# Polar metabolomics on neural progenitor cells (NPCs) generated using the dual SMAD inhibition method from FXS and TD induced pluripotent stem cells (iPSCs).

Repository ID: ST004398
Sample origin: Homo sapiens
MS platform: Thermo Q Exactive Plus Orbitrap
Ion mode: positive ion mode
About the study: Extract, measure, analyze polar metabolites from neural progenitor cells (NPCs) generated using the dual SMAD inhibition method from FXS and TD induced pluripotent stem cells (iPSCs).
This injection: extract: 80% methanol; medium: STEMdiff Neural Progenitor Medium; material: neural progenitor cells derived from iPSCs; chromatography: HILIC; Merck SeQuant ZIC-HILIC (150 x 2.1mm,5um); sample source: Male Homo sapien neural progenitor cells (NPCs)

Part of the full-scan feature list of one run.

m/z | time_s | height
405.009 | 716 | 2.3e5
161.128 | 716 | 1.2e5
563.978 | 716 | 1.1e5
123.092 | 716 | 3.8e4
586.994 | 717 | 7.9e4
643.944 | 717 | 6.6e4
567.964 | 717 | 6.2e4
255.232 | 717 | 3.2e4
142.142 | 717 | 3.2e4
243.158 | 719 | 1.8e5
124.112 | 719 | 5.2e4
200.165 | 719 | 4.1e4
144.077 | 719 | 4.1e4
544.457 | 719 | 3.9e4
121.076 | 720 | 5.4e4
120.056 | 720 | 4.5e4
271.226 | 720 | 4.3e4
197.117 | 720 | 3.9e4
204.123 | 720 | 3.7e4
187.097 | 720 | 3.7e4
201.123 | 722 | 4.3e4
213.148 | 722 | 4.2e4
242.999 | 723 | 7.9e4
242.907 | 723 | 6.7e4
228.196 | 723 | 3.5e4
171.076 | 723 | 3.5e4
417.377 | 723 | 3.4e4
203.007 | 725 | 4.8e5
103.087 | 725 | 4.9e4
284.295 | 725 | 4.6e4
95.050 | 725 | 4.2e4
121.101 | 725 | 4.2e4
96.958 | 725 | 3.3e4
211.108 | 725 | 2.9e4
183.149 | 726 | 4.9e4
122.007 | 727 | 1.6e5
303.921 | 727 | 1.0e5
152.057 | 727 | 5.5e4
259.957 | 727 | 3.8e4
120.102 | 729 | 6.9e4
130.123 | 729 | 4.6e4
197.017 | 729 | 4.2e4
84.064 | 729 | 3.2e4
151.075 | 729 | 3.2e4
246.170 | 729 | 2.8e4
212.105 | 730 | 4.9e4
207.138 | 730 | 4.3e4
125.060 | 730 | 3.4e4
153.066 | 732 | 5.1e4
340.884 | 732 | 4.9e4
187.108 | 732 | 4.3e4
171.142 | 732 | 4.2e4
184.133 | 732 | 4.1e4
270.315 | 732 | 3.8e4
123.051 | 732 | 3.4e4
241.180 | 733 | 5.1e4
140.071 | 733 | 3.9e4
216.159 | 733 | 3.6e4
199.133 | 733 | 3.4e4
220.925 | 735 | 2.4e5
205.004 | 735 | 8.3e4
187.181 | 735 | 4.5e4
297.916 | 735 | 4.3e4
516.426 | 735 | 4.2e4
137.065 | 735 | 3.9e4
197.008 | 735 | 3.7e4
186.944 | 736 | 8.2e4
143.048 | 736 | 5.5e4
143.118 | 736 | 5.0e4
164.107 | 736 | 4.4e4
284.889 | 736 | 4.4e4
359.916 | 736 | 4.1e4
120.056 | 736 | 3.9e4
136.950 | 736 | 3.3e4
175.112 | 736 | 3.1e4
96.081 | 738 | 5.1e5
128.954 | 738 | 3.9e5
164.930 | 738 | 3.3e5
201.973 | 738 | 2.2e5
223.955 | 738 | 1.5e5
120.972 | 738 | 1.0e5
144.927 | 738 | 9.8e4
280.984 | 738 | 8.4e4
180.904 | 738 | 6.5e4
136.112 | 738 | 5.6e4
302.966 | 738 | 4.7e4
255.097 | 738 | 3.9e4
302.196 | 738 | 3.4e4
260.997 | 738 | 3.3e4
215.154 | 739 | 1.2e5
222.920 | 739 | 8.0e4
186.124 | 739 | 7.3e4
129.055 | 739 | 6.3e4
281.939 | 739 | 6.3e4
159.100 | 739 | 4.7e4
181.097 | 739 | 4.0e4
171.157 | 739 | 3.5e4
233.149 | 740 | 1.6e5
487.213 | 740 | 6.9e4
186.912 | 740 | 6.6e4
